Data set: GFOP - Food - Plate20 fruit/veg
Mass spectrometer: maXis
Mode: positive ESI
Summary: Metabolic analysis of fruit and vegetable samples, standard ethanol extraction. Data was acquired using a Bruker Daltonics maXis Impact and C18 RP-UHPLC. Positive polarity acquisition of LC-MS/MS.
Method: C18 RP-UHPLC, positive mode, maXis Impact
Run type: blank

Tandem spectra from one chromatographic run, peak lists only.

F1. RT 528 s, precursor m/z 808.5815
808.578 156
750.583 52
750.510 37
749.512 59
626.515 34
625.518 66
604.540 31
603.536 55
207.997 61
184.073 999
146.982 120

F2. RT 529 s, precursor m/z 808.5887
808.581 141
750.570 41
750.524 45
749.510 94
626.584 33
626.520 44
625.517 75
603.535 50
207.999 63
184.073 999
146.982 125

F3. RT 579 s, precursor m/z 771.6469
771.648 423
769.556 34
633.575 35
632.567 65
631.566 139
628.542 42
627.539 71
591.536 37
489.397 38
185.077 45
184.073 999
164.007 51

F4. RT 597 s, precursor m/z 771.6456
771.646 487
633.586 43
632.569 47
631.564 134
627.536 49
549.493 41
521.455 41
489.393 33
467.409 77
185.077 66
184.074 999

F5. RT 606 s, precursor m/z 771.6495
771.648 511
633.591 52
632.573 72
631.562 83
629.562 43
185.078 77
184.074 999
164.008 40

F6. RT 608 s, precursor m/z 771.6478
771.648 600
634.591 39
632.572 68
631.565 88
629.546 42
628.532 36
489.390 44
467.414 54
185.077 55
184.074 999

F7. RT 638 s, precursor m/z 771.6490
771.645 999
599.504 57
577.521 62
521.465 65
489.390 109
467.413 56
184.073 236

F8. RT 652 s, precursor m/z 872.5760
872.575 999
591.364 42
578.531 41
476.296 41
307.269 53

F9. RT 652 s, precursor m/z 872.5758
872.577 999
823.532 39
591.367 40

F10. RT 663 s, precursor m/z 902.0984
902.100 994
901.597 999

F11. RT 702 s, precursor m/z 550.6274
550.633 999

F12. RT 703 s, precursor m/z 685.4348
685.435 999
685.313 26
685.263 26

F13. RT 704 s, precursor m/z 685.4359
685.546 12
685.437 999
685.274 12

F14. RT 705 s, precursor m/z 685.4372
685.437 999
685.273 9

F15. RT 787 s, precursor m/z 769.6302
769.630 999
519.439 44
491.416 40
489.391 71
362.929 46
226.950 164
216.927 62
184.073 129
164.010 44
158.960 50
